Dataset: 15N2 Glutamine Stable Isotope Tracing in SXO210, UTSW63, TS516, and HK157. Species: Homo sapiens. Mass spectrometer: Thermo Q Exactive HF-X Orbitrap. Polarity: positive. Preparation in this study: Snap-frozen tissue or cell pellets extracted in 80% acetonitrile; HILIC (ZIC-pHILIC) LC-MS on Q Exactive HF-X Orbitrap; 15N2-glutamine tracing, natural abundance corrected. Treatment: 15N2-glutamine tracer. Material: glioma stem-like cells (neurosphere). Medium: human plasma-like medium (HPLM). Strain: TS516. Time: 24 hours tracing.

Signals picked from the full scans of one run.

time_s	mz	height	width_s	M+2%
353	511.770	4.8e4	6	-
353	132.073	4.4e4	11	-
353	319.053	4.1e4	13	-
353	548.826	4.0e4	6	-
353	225.028	3.9e4	9	-
353	447.875	3.5e4	5	-
353	322.076	3.1e4	14	-
353	126.055	3.0e4	12	-
353	148.993	3.0e4	12	-
353	435.978	3.0e4	8	-
353	412.817	2.7e4	9	-
353	434.838	2.7e4	9	-
353	295.893	2.7e4	7	-
353	282.850	2.5e4	9	-
355	293.894	4.0e5	7	-
355	309.868	3.7e5	7	-
355	208.918	3.5e5	9	-
355	394.845	2.6e5	7	-
355	378.872	2.5e5	7	-
355	224.891	2.0e5	9	-
355	410.819	1.5e5	7	-
355	277.921	1.5e5	7	-
355	479.823	1.2e5	7	-
355	495.797	1.2e5	7	-
355	101.107	9.1e4	23	-
355	564.800	8.8e4	6	-
355	141.912	8.8e4	9	-
355	580.773	8.6e4	6	-
355	362.898	8.4e4	7	-
355	420.004	6.7e4	7	-
355	132.105	6.3e4	6	-
355	311.866	6.1e4	7	-
355	665.752	4.6e4	5	-
355	349.861	4.3e4	9	-
355	266.876	3.9e4	12	-
355	132.129	3.9e4	6	-
355	367.827	3.6e4	8	-
355	426.793	3.6e4	7	-
355	520.955	3.5e4	7	-
355	226.889	3.4e4	8	-
355	649.777	3.3e4	5	-
355	396.843	3.2e4	6	-
355	182.078	2.7e4	6	-
355	452.803	2.6e4	7	-
355	372.854	2.6e4	5	-
355	750.727	2.5e4	5	-
355	160.096	2.4e4	16	-
356	132.104	4.3e4	11	-
356	168.025	4.2e4	9	-
356	333.887	3.8e4	9	-
356	335.027	3.7e4	12	-
356	232.936	3.5e4	13	-
356	351.853	3.4e4	7	-
356	85.039	3.2e4	23	-
356	365.835	2.8e4	6	-
356	228.195	2.7e4	40	-
356	146.081	2.6e4	14	-
356	138.054	2.6e4	15	-
356	380.869	2.4e4	5	-
356	142.086	2.4e4	12	-
357	104.107	1.5e5	29	-
357	139.097	7.0e4	12	-
357	264.884	5.8e4	12	-
357	189.969	3.9e4	7	-
357	314.881	3.8e4	12	-
357	415.832	3.4e4	9	-
357	180.108	2.9e4	8	-
357	209.051	2.4e4	8	-
358	207.017	3.0e4	11	-
359	269.896	4.0e4	11	-
359	163.053	3.9e4	11	-
359	245.935	3.3e4	9	-
359	127.050	2.8e4	15	-
360	285.870	4.4e4	8	-
360	351.842	3.6e4	5	-
360	335.868	3.1e4	6	-
360	112.073	2.5e4	20	-
362	262.981	8.9e4	6	-
362	329.005	2.9e4	6	-
363	247.003	6.7e4	13	-
363	348.076	6.0e4	7	-
363	304.029	4.9e4	7	-
363	288.055	4.1e4	8	-
363	125.071	3.3e4	35	-
364	113.047	3.1e4	11	-
364	370.058	3.0e4	6	-
364	204.086	3.0e4	12	-
364	302.144	2.6e4	8	-
364	386.032	2.6e4	7	-
365	287.015	4.2e4	11	-
365	218.002	3.3e4	9	-
365	153.053	3.0e4	7	-
365	338.883	2.6e4	25	-
366	249.060	3.7e5	9	-
366	265.034	2.8e5	10	-
366	196.020	1.4e5	8	-
366	118.065	1.2e5	7	-
366	144.080	9.1e4	9	-
366	211.993	8.3e4	8	-
366	233.975	7.7e4	5	-
366	132.080	4.8e4	10	-
366	129.065	3.6e4	7	-
366	347.036	3.2e4	8	-
367	146.059	1.4e5	9	-
367	223.128	5.4e4	10	-
367	331.063	4.6e4	9	-
367	170.059	4.3e4	7	-
367	302.989	2.9e4	7	-
367	308.965	2.6e4	7	-
369	135.002	3.7e5	7	-
369	159.091	6.9e4	9	-
369	195.011	5.5e4	8	-
369	296.932	2.9e4	8	-
369	139.018	2.7e4	19	-
370	114.055	1.7e5	7	-
370	150.976	1.1e5	7	-
370	210.109	6.9e4	11	-
370	194.022	6.6e4	9	-
370	281.008	5.2e4	12	-
370	172.958	4.8e4	7	-
370	156.984	4.4e4	6	-
370	250.064	3.7e4	13	-
370	252.015	3.5e4	7	-
370	277.013	3.2e4	8	-
370	130.065	3.1e4	8	-
370	217.005	2.9e4	6	-
370	161.164	2.4e4	39	-
371	133.031	2.9e5	8	-
371	104.052	8.6e4	7	-
371	118.119	8.5e4	8	-
371	97.076	5.1e4	39	-
371	236.037	3.3e4	7	-
371	107.085	2.9e4	19	-
371	166.950	2.8e4	5	-
371	216.993	2.7e4	7	-
372	194.117	3.0e5	49	-
372	118.128	5.6e4	13	-
372	102.055	5.3e4	12	-
372	209.995	4.0e4	8	-
372	76.039	3.0e4	43	-
372	84.911	2.3e4	13	-
373	120.966	1.8e5	64	-
373	153.063	1.7e5	19	-
374	269.896	3.8e4	15	-
374	114.892	3.6e4	18	-
374	236.944	2.7e4	9	-
374	311.133	2.6e4	43	-
376	136.940	1.7e5	64	-
376	262.981	1.6e5	18	-
376	184.919	1.5e5	29	-
376	278.954	7.9e4	20	-
376	162.129	6.8e4	13	-
376	252.170	5.8e4	35	-
376	184.062	5.3e4	22	-
376	201.071	4.7e4	18	-
376	216.867	4.2e4	7	-
376	226.987	4.0e4	11	-
376	419.314	3.2e4	25	-
376	342.908	3.1e4	13	-
376	130.049	3.0e4	37	-
376	144.931	2.7e4	11	-
376	242.878	2.3e4	12	-
377	94.929	3.6e5	68	-
377	162.899	1.7e5	20	-
377	250.891	1.6e5	16	-
377	90.091	1.5e5	102	-
377	344.980	5.0e4	14	-
377	388.802	4.0e4	8	-
377	199.001	3.9e4	9	-
377	82.052	3.5e4	15	-
377	274.909	3.5e4	7	-
377	324.823	3.3e4	12	-
377	105.995	3.1e4	20	-
377	302.915	3.1e4	13	-
377	161.133	3.0e4	11	-
377	276.879	2.5e4	15	-
378	186.995	9.5e4	16	-
378	206.077	8.3e4	22	-
378	290.883	7.5e4	14	-
378	112.099	5.6e4	9	-
378	372.828	5.4e4	15	-
378	133.133	5.1e4	7	-
378	84.081	4.9e4	35	-
378	282.895	4.7e4	5	-
378	178.873	4.7e4	23	-
378	318.947	4.1e4	18	-
378	332.893	3.8e4	15	-
378	87.091	3.8e4	9	-
378	188.175	3.7e4	19	-
378	242.961	3.7e4	18	-
378	412.821	3.5e4	14	-
378	220.970	2.5e4	12	-
378	150.026	2.3e4	14	-
378	205.943	2.3e4	15	-
379	74.097	1.3e5	8	-
379	247.003	1.2e5	18	-
379	130.086	7.0e4	9	-
379	355.068	6.0e4	70	-
379	329.006	5.9e4	21	-
379	356.854	4.9e4	14	-
379	322.831	4.6e4	16	-
379	364.841	3.4e4	12	-
379	250.948	3.2e4	14	-
379	93.021	3.1e4	40	-
379	116.107	2.3e4	40	-
379	200.042	2.3e4	11	-
380	266.864	1.6e5	18	-
380	180.978	7.9e4	27	-
380	282.838	7.5e4	19	-
380	348.867	4.9e4	16	-
380	266.922	4.8e4	13	-
380	206.027	4.7e4	30	-
380	244.932	3.8e4	25	-
380	80.954	3.7e4	15	-
380	260.905	3.4e4	16	-
380	413.052	3.0e4	8	-
381	353.115	2.2e5	8	-
381	176.875	1.9e5	40	-
381	156.113	9.2e4	44	-
381	375.097	5.3e4	8	-
381	87.091	3.1e4	9	-
381	144.959	2.4e4	25	-
381	212.032	2.4e4	13	-
381	120.127	2.3e4	15	-
383	391.070	3.4e4	7	-
383	268.862	3.2e4	9	-
383	192.110	3.0e4	8	-
383	384.917	2.9e4	14	-
383	368.941	2.3e4	9	-
384	222.004	1.6e5	24	-
384	177.987	6.0e4	7	-
384	302.973	3.9e4	28	-
384	142.034	3.8e4	19	-
384	146.165	3.4e4	12	-
384	185.021	3.2e4	26	-
384	351.842	3.0e4	15	-
385	316.079	4.1e4	18	-
385	145.097	2.5e4	43	-
386	162.013	1.2e5	8	-
386	182.031	8.7e4	20	-
386	195.120	3.5e4	35	-
386	115.094	3.1e4	6	-
387	79.989	2.3e5	127	-
387	124.024	1.1e5	9	-
387	328.061	8.2e4	10	-
387	277.046	7.0e4	10	-
387	106.086	5.7e4	9	-
387	166.054	5.3e4	19	-
387	228.231	4.6e4	3	-
387	222.083	4.4e4	22	-
387	403.909	4.3e4	10	-
388	214.038	1.5e5	8	-
388	344.035	1.0e5	9	-
388	255.064	8.8e4	8	-
388	163.053	7.4e4	14	-
388	131.129	6.6e4	33	-
388	318.021	6.2e4	10	-
388	178.023	6.0e4	8	-
388	363.974	5.8e4	8	-
388	281.971	5.6e4	8	-
388	122.096	4.1e4	8	-
390	284.097	3.1e5	9	-
390	224.844	1.7e5	8	-
390	223.063	1.4e5	12	-
390	198.060	7.4e4	9	-
390	245.011	4.4e4	7	-
390	261.069	3.7e4	8	-
390	233.966	3.4e4	7	-
390	159.112	3.1e4	24	-
390	117.066	3.1e4	16	-
391	269.017	3.9e5	7	-
391	154.026	3.6e5	7	-
391	71.068	2.8e5	7	-
391	297.078	1.9e5	6	-
391	191.981	1.8e5	8	-
391	117.067	1.6e5	7	-
391	162.049	1.4e5	8	-
391	313.052	1.2e5	5	-
391	353.045	8.2e4	5	-
391	369.120	8.2e4	12	-
391	258.011	8.1e4	7	-
391	115.743	7.5e4	7	-
391	337.070	7.5e4	6	-
391	188.091	7.5e4	7	-
391	74.060	6.4e4	9	-
391	242.036	6.4e4	9	-
391	300.859	6.2e4	9	-
391	421.171	3.9e4	10	-
391	178.006	3.4e4	6	-
391	84.911	2.9e4	20	-
392	200.026	1.7e5	9	-
392	216.000	1.6e5	9	-
392	198.086	1.6e5	9	-
392	138.052	1.5e5	7	-
392	96.927	7.0e4	22	-
392	98.060	6.1e4	7	-
392	220.042	5.7e4	8	-
392	157.097	5.2e4	8	-
392	337.937	5.1e4	7	-
392	175.057	3.8e4	6	-
392	371.961	3.2e4	9	-
393	166.107	1.8e5	43	-
393	241.153	9.3e4	10	-
393	231.974	5.9e4	9	-
393	208.117	4.3e4	27	-
393	314.146	2.8e4	5	-
394	104.107	6.1e4	29	-
394	235.079	3.5e4	21	-
395	73.076	6.7e4	37	-
395	89.034	4.7e4	47	-
395	85.076	2.5e4	14	-
397	204.122	9.0e4	5	-
397	211.969	5.4e4	6	-
397	130.049	3.3e4	14	-
398	301.040	9.2e4	10	-
398	136.111	2.4e4	10	-
399	239.111	1.9e5	9	-
399	239.115	6.2e4	8	-
399	204.086	3.4e4	9	-
399	169.037	3.4e4	22	-
399	243.094	3.3e4	8	-
399	268.131	3.1e4	8	-
400	499.184	2.6e5	6	-
400	543.148	1.4e5	7	-
400	193.117	8.6e4	7	-
400	359.055	8.2e4	8	-
400	384.020	8.1e4	8	-
400	339.035	6.0e4	9	-
400	184.144	5.9e4	6	-
400	368.046	5.5e4	8	-
400	357.001	4.2e4	7	-
400	298.153	4.1e4	5	-
400	87.091	4.1e4	15	-
400	207.017	3.4e4	13	-
400	581.105	2.7e4	5	-
400	223.080	2.7e4	8	-
400	732.550	2.4e4	9	-
400	397.010	2.3e4	7	-
401	315.016	3.1e5	8	13
401	120.966	1.9e5	22	-
401	521.166	1.6e5	6	-
401	477.203	1.4e5	6	-
401	365.072	1.3e5	10	-
401	559.122	1.3e5	8	-
401	321.024	9.6e4	10	-
401	318.078	8.1e4	9	-
401	537.141	7.4e4	7	-
401	405.006	7.2e4	10	-
401	74.060	5.9e4	6	-
401	575.096	5.5e4	6	-
401	142.034	4.8e4	20	-
401	96.044	4.3e4	23	-
401	442.962	4.3e4	7	-
401	399.993	3.7e4	7	-
401	302.100	3.6e4	7	-
401	387.053	3.3e4	8	-
401	126.970	2.9e4	8	-
401	494.155	2.8e4	9	-
401	190.071	2.6e4	8	-
401	193.001	2.4e4	10	-
402	158.153	1.8e5	10	-
402	74.097	1.3e5	15	-
402	323.061	8.3e4	8	-
402	381.045	8.3e4	8	-
402	336.999	7.3e4	12	-
402	302.113	5.6e4	10	-
402	240.102	5.3e4	6	-
402	131.117	5.0e4	8	-
402	229.154	4.7e4	13	-
402	403.027	4.6e4	9	-
402	257.185	4.6e4	9	-
402	426.988	4.5e4	10	-
402	343.077	4.4e4	7	-
402	420.980	4.2e4	9	-
402	389.032	3.9e4	10	-
402	277.052	3.9e4	9	-
402	472.174	3.4e4	8	-
402	204.044	2.7e4	12	-
402	72.044	2.6e4	24	-
402	378.983	2.4e4	6	-
404	134.117	6.9e4	31	-
404	185.059	6.7e4	15	-
404	184.062	5.3e4	17	-
404	184.064	3.4e4	6	-
404	73.076	3.2e4	14	-
405	167.048	2.0e5	24	-
405	222.054	8.2e4	22	-
405	465.142	4.0e4	26	-
406	158.012	1.7e5	19	-
406	250.891	1.5e5	26	-
406	136.940	1.5e5	16	-
406	154.004	1.2e5	14	-
406	230.185	9.2e4	13	-
406	262.976	9.2e4	17	-
406	202.968	8.5e4	14	-
406	318.947	6.0e4	9	-
406	87.055	5.4e4	14	-
406	80.954	4.6e4	13	-
406	185.020	3.8e4	19	-
406	101.107	2.6e4	17	-
